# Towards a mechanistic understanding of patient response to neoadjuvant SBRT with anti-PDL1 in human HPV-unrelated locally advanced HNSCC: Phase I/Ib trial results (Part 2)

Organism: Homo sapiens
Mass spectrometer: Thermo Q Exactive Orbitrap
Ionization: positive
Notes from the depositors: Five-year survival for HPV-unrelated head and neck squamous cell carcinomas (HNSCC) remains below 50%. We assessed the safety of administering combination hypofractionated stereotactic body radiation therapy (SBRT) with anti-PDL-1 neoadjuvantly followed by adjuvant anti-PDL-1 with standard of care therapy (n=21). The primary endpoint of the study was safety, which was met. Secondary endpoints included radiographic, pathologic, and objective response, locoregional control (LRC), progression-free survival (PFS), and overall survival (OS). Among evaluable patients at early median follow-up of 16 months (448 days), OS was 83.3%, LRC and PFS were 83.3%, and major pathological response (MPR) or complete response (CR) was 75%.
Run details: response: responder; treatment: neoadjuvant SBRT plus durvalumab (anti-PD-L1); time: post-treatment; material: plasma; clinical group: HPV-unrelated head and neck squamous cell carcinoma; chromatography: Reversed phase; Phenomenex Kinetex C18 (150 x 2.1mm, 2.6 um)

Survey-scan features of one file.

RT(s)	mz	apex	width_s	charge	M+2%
104	159.092	8.9e5	1	-	-
104	144.081	7.0e5	2	-	-
104	132.081	6.0e5	2	-	-
104	554.206	4.9e6	1	1	-
104	118.065	4.0e6	2	1	-
104	146.060	3.1e6	2	1	-
104	114.037	1.1e6	1	-	-
104	191.081	9.9e5	1	-	-
104	130.065	7.2e5	2	-	-
104	963.886	7.0e5	2	1	-
104	717.237	6.9e5	1	-	-
104	350.116	9.4e8	1	1	4
104	699.226	7.2e7	1	1	12
104	265.203	3.6e7	1	2	-
104	106.065	1.7e7	1	1	-
104	160.043	1.1e7	1	1	5
104	192.047	5.8e6	1	1	4
104	372.098	5.7e6	2	1	-
104	174.055	5.3e6	1	-	-
104	529.399	3.9e6	1	1	-
104	333.090	3.6e6	1	1	-
104	106.063	2.8e6	1	1	-
104	721.208	2.0e6	1	1	-
104	305.095	1.6e6	1	-	-
104	164.053	1.4e6	1	-	-
104	114.001	1.3e6	1	-	-
104	107.068	1.2e6	1	-	-
104	391.144	1.1e6	1	-	-
104	211.071	1.1e6	1	-	-
104	121.010	9.1e5	1	-	-
104	91.054	8.8e5	1	-	-
104	395.175	8.4e5	2	-	-
104	118.041	6.6e5	1	-	-
104	147.026	6.5e5	1	-	-
105	471.136	8.3e5	2	-	-
105	246.170	7.7e5	1	-	-
105	382.143	1.3e7	2	1	-
105	80.049	5.2e6	7	1	-
105	207.149	4.3e6	1	-	-
105	440.148	1.7e6	1	-	-
105	84.081	5.0e7	7	1	-
105	238.099	1.5e7	1	1	31
105	227.175	3.7e6	1	1	-
105	82.065	2.5e6	7	1	-
105	79.042	6.1e5	10	-	-
106	235.180	3.7e7	2	1	-
106	483.169	1.3e6	2	1	-
106	512.169	8.6e5	1	-	-
106	86.096	5.6e5	2	-	-
106	223.154	5.4e5	1	-	-
106	195.088	1.2e7	2	1	-
106	265.118	7.8e6	1	1	-
106	362.116	1.9e6	1	-	-
106	287.100	1.2e6	1	-	-
106	435.206	7.0e5	1	-	-
106	267.180	5.2e5	1	-	-
106	129.102	2.4e6	1	-	-
107	453.343	6.1e5	1	-	-
107	554.216	5.5e5	2	1	-
107	187.096	9.8e7	2	1	1
107	227.089	2.3e7	2	1	1
107	205.107	1.7e7	2	1	-
107	129.055	2.9e6	2	-	-
107	222.133	2.9e6	2	1	-
107	101.060	2.3e6	2	-	-
107	111.044	2.1e6	2	-	-
107	699.226	1.8e6	2	1	-
107	139.075	1.5e6	2	-	-
107	303.051	1.4e6	2	-	-
107	302.053	1.2e6	2	-	-
107	147.065	1.2e6	2	-	-
107	465.126	9.0e5	1	-	-
107	350.618	8.9e5	2	-	-
107	466.124	7.9e5	1	1	-
107	431.188	7.8e5	2	-	-
107	83.049	5.7e5	2	-	-
108	286.201	2.3e6	1	1	-
108	218.211	1.4e6	2	1	-
108	135.084	1.1e6	4	-	-
108	198.058	1.4e6	1	-	-
108	346.122	7.7e6	2	1	3
109	114.091	2.7e7	2	1	-
109	310.201	1.6e6	2	1	-
109	90.507	5.2e5	4	-	-
109	167.085	3.3e6	2	1	-
109	256.169	2.6e6	2	1	-
109	160.043	2.0e6	2	1	-
109	299.148	8.6e5	2	-	-
109	288.216	7.2e5	2	-	-
110	111.020	9.9e6	4	1	5
110	111.519	8.0e6	6	1	-
110	112.018	3.9e6	4	-	-
110	245.138	3.4e6	1	1	-
110	139.988	3.4e6	4	1	37
110	285.130	3.3e6	2	1	-
110	110.020	2.9e6	4	-	-
110	157.988	2.6e6	10	1	-
110	156.991	2.4e6	4	1	39
110	263.148	2.3e6	2	1	-
110	154.990	2.1e6	4	1	-
110	308.206	1.7e6	1	-	-
110	131.533	1.6e6	4	-	-
110	199.015	1.5e6	4	1	-
110	184.985	1.4e6	4	-	-
110	181.014	1.0e6	4	1	39
110	134.060	7.0e5	3	-	-
110	280.175	6.7e5	2	-	-
110	216.981	6.4e5	3	-	-
110	91.006	5.7e5	8	-	-
110	223.988	5.5e5	4	-	-
110	109.522	5.3e5	4	-	-
110	186.981	5.2e5	3	-	-
111	128.107	6.0e6	2	1	-
111	213.196	1.8e6	2	1	-
111	246.242	1.2e6	1	-	-
111	314.232	1.2e6	2	1	-
111	177.091	6.7e5	1	-	-
111	420.122	5.5e5	3	-	-
111	330.084	2.0e6	2	-	-
111	331.081	1.5e6	2	-	-
111	278.196	1.2e6	2	1	-
111	509.233	6.4e5	2	1	-
111	328.084	5.8e5	2	-	-
111	215.128	1.5e8	2	1	1
111	233.138	1.1e8	2	1	1
111	255.120	6.9e7	2	1	1
111	250.164	1.9e7	2	1	-
111	129.054	1.2e7	2	1	-
111	147.065	9.0e6	2	1	1
111	101.060	7.7e6	2	1	-
111	197.117	7.4e6	2	1	-
111	111.044	5.5e6	2	1	-
111	487.250	4.9e6	2	1	5
111	521.188	2.7e6	2	-	-
111	522.187	2.5e6	2	1	15
111	256.154	1.7e6	2	1	-
111	239.146	1.4e6	2	1	-
111	179.107	1.2e6	2	1	-
111	519.188	1.1e6	1	1	-
111	105.091	8.9e5	2	-	-
111	271.094	7.9e5	2	1	-
111	87.080	5.8e5	2	-	-
111	328.060	5.4e5	2	1	-
112	332.078	6.4e5	2	-	-
112	350.181	1.2e7	2	1	2
112	187.096	1.0e7	2	1	-
112	333.154	3.1e6	2	1	-
112	105.953	5.2e5	3	-	-
112	296.070	8.7e6	2	1	4
112	355.136	8.5e6	2	1	3
112	378.212	9.3e5	2	1	-
112	84.057	7.4e5	6	-	-
113	254.059	7.3e7	2	1	4
113	276.041	2.6e6	2	1	4
113	316.248	1.1e6	1	1	-
113	299.117	7.3e5	2	-	-
113	156.011	6.9e5	2	-	-
113	253.119	1.1e7	2	1	-
113	167.047	2.2e6	2	1	-
113	524.370	2.1e6	9	1	6
113	376.132	1.3e6	2	1	-
113	275.101	1.1e6	2	1	-
113	298.177	8.7e5	1	1	-
113	114.073	6.9e5	6	-	-
113	496.339	3.4e7	4	1	4
113	132.531	6.5e5	4	-	-
113	297.645	5.7e5	3	2	-
113	229.143	5.2e5	2	-	-
114	362.116	2.2e6	2	1	5
114	518.321	9.6e5	3	1	-
114	163.133	8.8e5	3	1	-
114	408.222	6.7e6	2	1	3
114	274.273	5.2e6	1	1	-
114	413.177	4.3e6	2	1	3
114	373.185	3.3e6	2	1	3
114	241.227	1.9e6	2	1	-
114	436.253	1.3e6	2	1	-
114	273.169	8.1e5	2	1	-
114	391.196	6.4e5	2	1	-
114	84.057	8.5e5	4	1	-
115	83.060	1.1e8	11	1	-
115	97.076	1.1e6	8	-	-
115	378.212	3.1e7	2	1	3
115	361.185	3.0e7	2	1	3
115	215.128	1.4e7	2	1	1
115	383.167	1.3e7	2	1	2
115	343.175	5.2e6	2	1	2
115	406.243	1.2e6	2	1	4
115	417.105	7.0e5	2	-	-
115	743.345	6.7e5	2	1	-
116	144.982	1.7e8	7	1	45
116	103.955	5.9e6	7	-	-
116	145.979	1.1e6	6	-	-
116	230.247	8.7e5	2	1	-
116	122.096	6.6e5	2	-	-
116	512.334	5.6e5	2	1	-
116	147.977	5.2e5	6	-	-
117	522.354	5.7e6	3	1	-
117	536.269	5.7e5	2	1	-
117	239.117	5.2e5	2	1	-
117	401.216	6.9e6	2	1	4
117	441.209	5.5e6	2	1	5
117	105.953	2.4e6	7	-	-
117	464.285	1.8e6	2	1	5
117	169.086	9.1e5	2	1	-
117	84.057	6.5e5	1	-	-
117	269.258	5.9e5	2	1	-
118	436.253	1.2e7	2	1	3
118	419.227	3.0e6	1	1	4
118	703.574	2.0e6	8	1	-
118	758.569	1.9e6	9	1	-
118	760.584	1.1e6	6	1	13
118	786.600	1.0e6	9	1	23
119	564.301	1.5e6	2	1	7
119	569.256	6.6e5	2	1	7
121	464.285	5.8e5	2	1	-
122	592.332	9.9e5	1	1	7
149	338.341	5.7e5	3	1	2
189	101.071	6.1e5	56	-	-
224	144.982	9.5e6	3	1	45
224	105.042	1.3e6	4	1	-
227	90.507	2.1e6	1	-	-
227	94.045	3.9e6	2	-	-
227	123.040	1.1e6	3	-	-
227	102.535	7.0e5	3	-	-
227	95.044	5.7e5	2	-	-
227	151.035	5.1e5	3	-	-
228	114.017	1.1e7	4	-	-
228	109.522	9.8e6	4	-	-
228	102.034	9.6e6	3	-	-
228	115.015	6.2e6	4	-	-
228	111.521	5.3e6	2	-	-
228	190.979	5.1e6	5	-	-
228	116.015	4.0e6	4	-	-
228	153.993	3.0e6	5	-	-
228	163.990	3.0e6	4	1	-
228	192.976	2.9e6	5	-	-
228	103.507	2.4e6	4	-	-
228	496.339	2.4e6	3	1	-
228	171.985	2.4e6	4	1	60
228	213.011	2.4e6	3	1	52
228	122.547	2.0e6	3	-	-
228	194.975	1.9e6	5	1	-
228	139.018	1.8e6	5	-	-
228	167.013	1.7e6	5	-	-
228	181.988	1.7e6	3	-	-
228	520.339	1.7e6	4	1	-
228	104.507	1.7e6	4	-	-
228	758.569	1.5e6	4	1	-
228	81.520	9.8e5	3	-	-
228	89.008	9.3e5	5	-	-
228	703.574	9.0e5	4	1	14
228	287.632	8.7e5	3	-	-
228	221.977	8.3e5	5	-	-
228	217.007	8.3e5	3	-	-
228	786.600	8.1e5	4	1	28
228	90.526	8.0e5	6	-	-
228	760.584	8.0e5	3	1	14
228	115.516	7.7e5	3	-	-
228	111.039	7.6e5	2	-	-
228	164.067	6.1e5	2	-	-
228	806.569	6.0e5	3	1	-
228	288.633	5.8e5	3	-	-
228	205.017	6.5e6	4	1	-
229	112.018	3.7e7	10	-	-
229	131.533	2.5e7	5	-	-
229	89.507	1.4e7	3	-	-
229	132.531	9.9e6	5	-	-
229	184.985	9.9e6	10	-	-
229	207.017	7.4e6	5	1	33
229	223.988	5.5e6	5	1	-
229	113.017	5.1e6	8	-	-
229	102.509	4.5e6	4	-	-
229	186.981	3.5e6	10	1	13
229	93.504	3.4e6	4	-	-
229	130.522	2.9e6	5	-	-
229	132.035	2.8e6	5	-	-
229	195.993	2.5e6	21	-	-
229	112.519	2.4e6	10	-	-
229	91.504	2.3e6	4	-	-
229	180.950	2.0e6	4	-	-
229	182.947	1.9e6	4	1	40
229	94.502	1.7e6	4	-	-
229	108.023	1.5e6	5	-	-
229	149.988	1.5e6	4	-	-
229	133.530	1.2e6	5	-	-
229	178.991	1.1e6	21	-	-
229	124.956	1.1e6	4	-	-
229	95.502	1.1e6	4	-	-
229	136.062	1.0e6	5	-	-
229	175.980	9.6e5	3	-	-
229	223.974	8.3e5	4	-	-
229	522.355	8.2e5	4	-	-
229	99.013	7.9e5	2	-	-
229	114.519	7.7e5	4	-	-
229	133.033	7.3e5	4	-	-
229	524.370	7.2e5	4	-	-
229	165.983	6.7e5	18	-	-
229	108.067	6.5e5	7	-	-
229	90.008	6.5e5	2	-	-
229	296.146	5.9e5	3	-	-
229	117.028	5.9e5	4	-	-
229	139.988	3.6e7	7	1	38
229	140.986	1.5e7	8	1	4
229	181.014	1.2e7	7	1	37
229	208.015	7.2e6	4	1	3
229	143.981	1.6e6	5	-	-
229	162.984	1.5e6	4	-	-
229	166.988	1.2e6	4	-	-
229	150.996	9.7e5	21	-	-
229	164.981	8.1e5	4	-	-
229	98.961	7.7e5	6	-	-
229	165.991	7.4e5	4	-	-
229	226.012	2.3e6	10	-	-
229	172.975	1.1e6	7	-	-
229	182.012	1.0e6	7	-	-
229	200.012	8.7e5	13	-	-
229	201.975	6.1e5	9	-	-
230	83.060	1.0e8	16	1	-
230	111.020	9.0e7	10	-	-
230	111.519	8.5e7	7	1	-
230	185.983	1.3e7	10	1	1
230	84.081	1.2e7	13	1	-
230	91.006	7.3e6	3	-	-
230	112.020	6.4e6	7	1	-
230	90.507	6.0e6	4	-	-
230	216.981	5.9e6	9	1	34
230	158.986	4.9e6	17	-	-
230	215.984	3.2e6	7	-	-
230	175.954	2.8e6	9	-	-
230	174.957	2.5e6	7	-	-
230	198.017	1.9e6	13	-	-
230	217.979	1.9e6	10	-	-
230	176.953	1.0e6	10	-	-
230	228.007	9.8e5	8	-	-
230	90.008	7.7e5	2	-	-
230	177.951	7.5e5	9	-	-
230	132.032	7.4e5	5	-	-
230	219.976	6.8e5	10	-	-
230	97.076	6.7e5	12	-	-
230	119.014	6.7e5	16	-	-
230	68.993	6.4e5	5	-	-
230	160.984	6.0e5	19	-	-
230	124.087	5.2e5	8	-	-
231	227.010	1.9e6	9	-	-
231	100.011	1.3e7	12	-	-
231	199.015	1.1e7	12	1	-
231	91.505	1.9e6	5	-	-
231	112.518	9.8e5	8	-	-
233	100.513	7.7e5	10	-	-
234	157.988	1.6e7	15	1	-
234	156.991	1.2e7	19	-	-
234	68.993	8.4e5	3	-	-
234	285.908	6.7e5	8	-	-
235	282.910	3.1e6	6	-	-
235	88.509	1.1e6	3	-	-
235	68.993	1.1e6	1	-	-
235	211.987	7.5e5	10	-	-
235	199.975	7.0e5	7	-	-
235	117.959	5.9e5	24	-	-
235	117.028	5.7e5	2	-	-
235	97.969	1.1e6	3	-	-
236	110.020	1.8e8	10	-	-
236	89.507	2.6e7	10	-	-
236	213.983	1.2e7	11	1	-
236	109.022	1.2e7	10	-	-
236	174.953	4.8e6	11	-	-
236	111.521	3.6e6	11	-	-
236	88.509	1.5e6	1	-	-
236	90.008	1.5e6	10	-	-
236	68.993	1.4e6	1	-	-
236	131.929	8.7e5	6	-	-
236	155.987	7.3e5	10	-	-
236	99.012	7.3e5	11	-	-
236	331.913	6.9e5	10	-	-
236	173.960	6.4e5	11	-	-
236	130.533	3.9e6	3	-	-
238	154.990	1.2e8	11	1	-
238	182.985	4.5e7	11	1	-
238	98.512	4.2e7	11	-	-
238	113.963	2.0e7	12	1	-
238	172.956	1.8e7	12	-	-
238	196.017	1.6e7	10	1	-
238	138.995	9.6e6	10	-	-
238	152.995	7.9e6	11	1	-
238	224.011	4.7e6	10	1	-
238	215.979	3.2e6	6	-	-
238	180.990	2.6e6	10	-	-
238	110.519	2.0e6	7	-	-
238	155.991	1.8e6	11	-	-
238	180.022	1.7e6	9	1	-
238	328.915	1.5e6	9	1	-
238	77.999	1.0e6	12	-	-
238	194.021	9.3e5	10	-	-
238	318.886	9.3e5	8	-	-
238	109.524	8.7e5	11	-	-
238	200.995	5.5e5	10	-	-
238	137.000	5.4e5	9	-	-
238	110.521	1.5e7	8	-	-
238	141.959	5.0e6	11	1	-
